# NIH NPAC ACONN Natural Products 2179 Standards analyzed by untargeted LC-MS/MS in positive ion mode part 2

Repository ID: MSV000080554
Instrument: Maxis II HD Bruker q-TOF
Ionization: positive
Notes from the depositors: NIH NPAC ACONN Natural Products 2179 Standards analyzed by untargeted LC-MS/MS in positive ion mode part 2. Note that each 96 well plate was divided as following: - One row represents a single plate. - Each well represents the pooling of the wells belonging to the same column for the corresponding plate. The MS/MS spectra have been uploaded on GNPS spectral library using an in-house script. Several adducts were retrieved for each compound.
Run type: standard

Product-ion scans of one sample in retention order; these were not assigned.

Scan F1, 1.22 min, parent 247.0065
90.9024 6
125.0012 24
140.9972 13
143.0127 35
143.9824 33
153.8949 22
157.0080 5
159.0067 100
168.9173 27
168.9913 28
171.9036 29
186.9278 38
187.0015 59
189.9157 7

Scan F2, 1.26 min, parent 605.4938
137.9245 8
152.9467 38
154.9446 9
155.9340 17
170.9583 100
188.9729 11
247.9331 9
489.4924 9
545.4066 7
545.4854 73
545.9865 29
546.4932 8
566.4833 11
575.4803 8

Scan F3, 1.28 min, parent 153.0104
78.9932 15
88.9944 9
90.9488 11
97.0072 100
101.0162 16
104.9991 11
106.9772 7
108.9910 9
110.0193 16
118.0195 8
123.0058 16
138.9518 7
140.9801 29
141.0150 19

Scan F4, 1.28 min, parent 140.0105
78.9957 30
80.9894 20
88.9934 22
90.9862 6
97.0084 100
97.8842 11
98.9829 10
99.0024 67
110.0121 19
116.9939 4
117.0195 11
123.9757 8
124.9641 7
124.9987 9

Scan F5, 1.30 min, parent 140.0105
76.9632 14
78.9972 44
79.0182 11
88.9906 26
96.9912 21
97.0075 100
99.0019 72
101.9916 16
110.0122 17
118.9930 12
123.9792 10
124.9666 18
124.9934 10
125.1047 10

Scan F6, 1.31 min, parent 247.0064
90.9048 14
125.0028 22
126.9253 8
140.9969 22
143.0131 61
143.9824 30
153.8933 15
159.0079 100
168.9171 21
168.9921 37
171.9049 28
186.9267 52
187.0029 78
189.9174 7

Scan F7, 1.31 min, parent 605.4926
137.9235 12
152.9468 45
153.9560 7
154.9511 12
155.9365 18
168.9636 9
170.9583 100
175.9921 11
188.9695 21
232.9241 8
247.9306 8
321.9199 15
545.4894 71
545.9874 23

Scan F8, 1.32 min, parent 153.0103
78.9966 38
88.9928 16
97.0074 100
101.0137 30
104.9589 22
104.9950 16
108.9898 14
109.0101 27
110.0203 16
118.0168 16
123.0089 21
132.0150 21
140.9822 65
141.0164 31

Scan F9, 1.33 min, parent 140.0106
78.9952 11
88.9883 19
89.9876 16
97.0075 100
98.9765 14
99.0024 67
99.1347 14
104.9563 15
108.9688 13
115.0184 10
121.9905 8
122.9896 28
124.9669 67
125.9710 12

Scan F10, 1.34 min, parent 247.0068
90.9040 7
108.9126 8
125.0036 18
125.9701 10
140.9973 18
143.0127 31
143.9837 22
153.8946 15
159.0078 100
168.9185 15
168.9914 46
171.9048 29
186.9301 42
187.0028 53

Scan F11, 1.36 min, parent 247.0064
90.9033 15
125.0021 38
140.9969 28
143.0133 67
143.9843 38
153.8953 28
159.0076 100
168.9166 16
168.9914 31
171.9066 39
186.9264 54
187.0020 86
189.9132 15
204.9392 13

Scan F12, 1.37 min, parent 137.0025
78.9918 11
86.0028 24
86.9932 90
89.9916 5
94.9130 6
95.0085 77
95.9993 100
96.9982 11
99.9763 5
104.0134 53
105.0153 5
108.0072 11
116.0045 12
116.9936 12

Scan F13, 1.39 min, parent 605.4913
137.9214 26
152.9478 69
153.9480 14
155.9348 10
168.9622 16
170.9586 100
173.9443 13
188.9676 28
247.9336 11
545.4901 77
545.9887 15
565.9644 11
566.4962 8
575.4987 17

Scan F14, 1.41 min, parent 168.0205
86.9974 10
91.9997 10
100.0025 38
101.0039 33
101.9975 65
108.0175 100
109.0103 28
110.0062 9
111.0031 26
117.0224 19
131.0095 10
138.0187 20
138.9952 10
151.9984 10

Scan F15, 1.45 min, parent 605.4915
137.9208 12
149.9538 7
152.9478 56
155.9347 13
170.9572 86
188.9692 17
247.9308 9
536.4841 25
545.4861 100
546.5181 7
566.9519 11
575.4810 16
575.9938 14
576.4812 11

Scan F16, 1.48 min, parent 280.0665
81.0332 54
95.0535 16
98.9748 49
116.9855 45
127.0260 16
134.9964 24
163.0156 16
167.0718 100
176.9905 59
193.0439 34
195.0023 40
202.0512 33
237.0103 36
265.0509 17

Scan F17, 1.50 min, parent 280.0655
81.0320 31
98.9746 96
99.9805 17
116.9852 80
134.9980 51
136.0014 19
149.0632 42
158.9977 23
161.0129 23
167.0722 100
176.9912 50
179.0119 18
193.0447 36
194.9995 56

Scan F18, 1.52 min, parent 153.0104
78.9965 80
79.0188 21
90.9794 16
97.0064 100
101.0138 35
104.9594 12
104.9957 24
110.0189 33
118.0171 30
123.0092 32
132.0129 14
140.9777 27
141.0164 52
141.9877 30

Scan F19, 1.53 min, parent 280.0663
81.0317 27
95.0435 21
98.9752 100
109.0299 44
116.9849 76
134.9989 21
167.0704 76
176.9905 37
177.0069 35
193.0511 18
195.0002 71
219.0156 21
237.0075 31
241.0519 20

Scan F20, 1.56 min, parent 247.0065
90.9022 8
97.0072 8
125.0006 8
140.9974 10
143.0122 43
143.9841 30
153.8959 30
159.0076 100
168.9234 14
168.9922 41
171.9044 25
186.9290 47
187.0038 84
189.9150 9

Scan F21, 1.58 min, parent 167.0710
77.9804 15
79.0026 14
85.9917 11
90.9473 22
100.0019 40
101.9951 100
105.0460 29
108.0178 51
109.0070 46
112.0165 24
123.9942 12
134.9568 16
138.0140 16
151.9966 15

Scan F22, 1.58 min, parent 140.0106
78.9967 60
79.0218 31
80.9917 63
86.9994 36
90.9881 45
97.0066 78
99.0043 100
100.0089 40
106.9903 35
110.9850 37
117.0164 56
124.9643 69
125.0028 33
131.9941 35

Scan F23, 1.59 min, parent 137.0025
76.9975 20
77.9853 13
86.0017 30
86.9925 74
91.0517 6
94.0394 8
95.0093 100
95.9993 72
97.0074 7
99.0034 8
102.9532 9
104.0139 49
108.9573 6
116.0065 13

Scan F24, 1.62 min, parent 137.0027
76.9793 5
77.9852 27
86.0023 19
86.9919 91
87.9261 5
87.9967 13
95.0087 100
95.9992 92
97.0022 9
99.0166 6
104.0141 62
108.0100 12
116.0078 6
120.9262 4

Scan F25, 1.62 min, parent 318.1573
81.0304 28
84.9577 100
85.0277 30
97.0290 28
98.9754 20
102.9707 14
109.0293 26
121.0637 59
127.0374 17
145.0527 20
162.9726 37
180.9857 79
198.9957 23
240.9907 21

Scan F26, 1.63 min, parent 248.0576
97.9669 18
98.9755 22
110.9756 33
122.0678 23
134.9993 24
159.0065 21
170.0407 23
170.9987 23
179.0470 100
187.0065 29
195.0336 38
211.0285 44
213.0436 28
229.0402 20

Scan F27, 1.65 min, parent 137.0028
72.9861 5
77.9866 5
78.9895 17
86.0025 29
86.9920 68
87.9979 7
95.0098 100
95.9993 51
99.0064 8
104.0139 57
107.9859 4
108.0061 10
118.9984 5
125.0094 5

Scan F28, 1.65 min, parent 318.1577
84.9583 100
85.0275 30
97.0284 33
98.9756 26
109.0292 16
116.9867 20
121.0657 61
145.0499 40
162.9761 47
176.9888 16
180.9843 44
194.9987 24
198.9931 38
241.0559 15

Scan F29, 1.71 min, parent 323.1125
85.0182 11
88.9537 13
134.0544 10
153.8934 12
154.9844 11
159.0025 17
168.9931 11
171.9080 11
187.0062 11
200.9930 20
240.1740 10
244.9778 12
247.0098 11
323.1085 100

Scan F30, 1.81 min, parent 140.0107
78.0087 10
78.9955 71
80.9937 35
93.9841 11
96.9653 8
97.0068 100
99.0023 89
106.9526 11
108.9982 11
110.0111 38
124.9677 56
126.9850 12

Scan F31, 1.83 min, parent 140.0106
78.9965 20
80.9911 12
95.0077 11
96.0025 8
97.0074 100
99.0012 42
101.9989 8
108.9923 9
110.0094 10
113.0154 9
124.9634 24
125.0038 12
125.9548 6
126.9974 6

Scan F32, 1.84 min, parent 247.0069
90.9020 11
109.9783 10
125.0012 27
140.9965 19
143.0125 37
143.9839 30
153.8937 20
159.0079 100
168.9151 23
168.9913 34
171.9044 50
186.9277 43
187.0005 62
204.9351 10

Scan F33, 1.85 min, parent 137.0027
76.9963 6
77.9856 25
78.9925 4
86.0049 8
86.9927 56
94.9727 7
95.0093 100
95.9991 75
96.1205 5
97.0046 14
104.0138 45
106.9982 7
116.0061 27
125.0120 10

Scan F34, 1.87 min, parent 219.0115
97.0091 7
117.0144 5
122.9828 6
125.9757 8
140.9972 25
143.9846 23
144.9807 4
146.1043 4
158.9510 4
159.0074 100
161.9933 4
168.9562 4
200.9986 4
219.0094 10

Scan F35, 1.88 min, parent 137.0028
76.9953 4
77.9878 26
78.9923 6
86.0027 24
86.9933 60
95.0082 100
95.9992 50
97.0006 11
99.0057 6
104.0137 48
107.9923 4
116.0053 11
116.9955 4
125.0121 18

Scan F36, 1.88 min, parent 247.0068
90.9022 21
108.9140 13
125.0019 24
140.9976 21
143.0117 48
143.9844 33
153.8934 20
159.0080 100
168.9164 25
168.9927 36
171.9058 51
186.9284 50
187.0025 81
189.9126 9

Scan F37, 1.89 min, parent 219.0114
79.0194 3
80.9914 8
93.0551 3
99.0039 4
122.9845 4
132.0829 2
140.9968 31
142.9773 5
143.9834 35
145.9776 3
158.9533 3
159.0087 100
160.0093 3
176.9843 3

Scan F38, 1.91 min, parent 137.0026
74.0113 4
74.0467 6
77.9872 34
85.9999 16
86.9920 73
87.9970 8
95.0098 100
95.9985 75
97.0011 8
99.0042 8
104.0143 60
116.0072 10
118.9468 4
120.9646 7

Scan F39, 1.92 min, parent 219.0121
99.0002 9
107.9653 6
122.9862 7
125.9709 9
129.0041 5
140.9965 14
143.9293 8
143.9834 56
144.9777 9
146.0908 5
158.9542 31
159.0076 100
201.0903 7
219.0114 8

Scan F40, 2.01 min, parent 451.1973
79.0210 2
113.0241 2
139.0415 2
147.0536 1
167.0656 2
203.0530 3
233.0788 2
271.0629 1
271.1286 5
289.1364 5
333.6952 1
404.8331 1
412.1425 3
451.1922 100

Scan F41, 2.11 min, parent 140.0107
78.9990 53
79.0208 20
88.9923 18
90.9880 30
94.9730 12
96.9521 10
97.0069 100
99.0044 100
101.9931 10
110.0090 64
119.0161 11
123.9762 15
124.9623 10
124.9937 10

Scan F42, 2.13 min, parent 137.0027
74.0154 5
76.9934 8
77.9870 24
86.0034 59
86.9920 100
95.0097 99
95.9982 79
99.0032 9
104.0147 65
107.9934 14
108.0076 14
116.0090 8
118.9457 5
125.0129 13

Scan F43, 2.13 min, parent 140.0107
79.0031 15
80.9922 20
88.9909 23
97.0063 100
97.9940 19
99.0049 71
110.0098 24
111.0040 13
117.0208 20
119.0100 12
122.9317 11
122.9860 13
124.9639 37
125.9743 13

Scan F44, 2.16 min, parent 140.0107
76.9985 16
78.9947 69
80.9894 33
97.0055 64
99.0042 100
101.9884 15
108.0114 14
110.0098 42
111.0065 15
117.0116 26
122.9852 15
124.9638 65
125.9751 62
127.9560 16

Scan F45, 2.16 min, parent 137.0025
77.9877 23
78.9913 4
86.0021 36
86.9711 8
86.9918 74
87.9966 7
95.0099 86
95.9988 100
96.9956 11
99.0089 5
102.9531 6
104.0148 48
108.0120 12
116.0061 19

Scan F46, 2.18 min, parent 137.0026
76.9964 6
77.9874 27
78.9921 10
80.0119 10
86.0032 31
86.9921 87
87.9279 7
87.9992 11
95.0090 99
95.9991 100
97.9855 7
104.0141 48
116.0034 10
118.9963 5

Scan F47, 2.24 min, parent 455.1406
79.0198 62
145.1021 7
173.0977 9
187.0770 8
201.0903 28
239.1100 11
257.1167 12
267.1064 7
313.1063 11
331.1184 32
359.1125 80
360.1176 13
377.1243 100
378.1261 16

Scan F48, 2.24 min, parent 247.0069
90.9035 10
99.0097 5
125.0012 20
125.9736 5
140.9984 20
143.0126 37
143.9839 24
153.8939 24
159.0085 100
168.9176 30
168.9921 42
171.9066 48
186.9299 35
187.0043 60

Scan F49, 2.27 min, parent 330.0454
79.0193 30
97.0292 9
98.9754 11
110.9763 6
153.0215 10
161.0059 8
170.9999 6
189.0112 7
207.0200 10
219.0194 8
270.0374 11
273.0399 6
303.0521 100
304.0517 12

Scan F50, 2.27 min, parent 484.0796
140.9922 13
153.0174 18
303.0508 81
304.0549 35
316.1763 12
332.0821 15
340.9926 12
377.0199 76
378.0282 21
395.0275 100
396.0387 14
403.0510 15
405.2420 12
423.2507 22

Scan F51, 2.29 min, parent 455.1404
79.0197 67
145.1016 9
173.0966 14
187.0785 10
199.0732 6
201.0921 46
202.0982 7
267.1044 8
313.1045 12
331.1178 26
341.1018 13
359.1130 50
377.1228 100
378.1258 13

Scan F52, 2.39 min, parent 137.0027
77.9874 25
86.0020 37
86.9923 79
87.9269 7
87.9938 10
90.9445 5
95.0096 100
95.9998 77
97.0036 10
104.0148 47
105.0209 6
108.0094 5
116.0031 8
125.0136 11

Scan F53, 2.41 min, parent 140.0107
78.9928 10
79.9834 6
80.9920 18
82.9868 7
88.9873 8
97.0085 100
99.0032 54
109.0034 10
117.0134 21
119.0151 25
122.9714 9
123.9776 9
124.9652 13
124.9995 12

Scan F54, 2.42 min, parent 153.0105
76.9625 13
78.9957 34
79.0177 17
88.9890 13
97.0082 100
101.0146 43
104.9974 28
109.0078 35
118.0205 15
123.0090 51
138.9994 24
140.9818 26
141.0166 66
141.9865 18

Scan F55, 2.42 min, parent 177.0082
76.9966 7
86.0030 29
86.9975 16
87.9994 8
95.0090 100
96.0065 33
97.0019 8
104.0146 46
105.0124 8
116.0056 26
117.0046 23
118.0000 8
125.0121 12
147.0053 9

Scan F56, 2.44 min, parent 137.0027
76.9971 5
77.9869 23
78.9939 6
86.0025 39
86.9930 60
87.0340 4
87.9950 16
95.0088 100
95.9985 74
97.0022 8
102.9523 7
104.0150 36
116.0060 13
125.0106 11

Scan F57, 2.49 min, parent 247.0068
90.9031 27
109.9789 9
125.0027 30
140.9967 26
143.0126 51
143.9838 37
153.8952 30
159.0087 100
168.9184 49
168.9909 37
171.9035 43
186.9300 74
187.0031 73
189.9163 13

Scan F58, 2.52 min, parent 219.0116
78.9937 5
99.0015 6
107.9589 7
134.9538 5
140.9981 27
143.9306 7
143.9839 30
144.9700 4
145.9817 4
158.9542 8
159.0080 100
160.0071 8
161.0016 4
219.0114 9

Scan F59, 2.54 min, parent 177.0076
86.0025 31
86.9937 16
95.0093 100
96.0056 34
97.0025 11
104.0145 52
105.0126 12
107.0014 7
116.0052 21
117.0042 16
117.9994 10
125.0117 13
126.0097 10
146.0087 7

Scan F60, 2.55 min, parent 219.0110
90.9474 5
97.0096 5
122.9888 8
125.9720 15
134.9581 12
140.9964 13
141.0234 5
143.9313 8
143.9858 31
144.0652 7
159.0091 100
177.0088 5
201.0029 12
219.0108 17
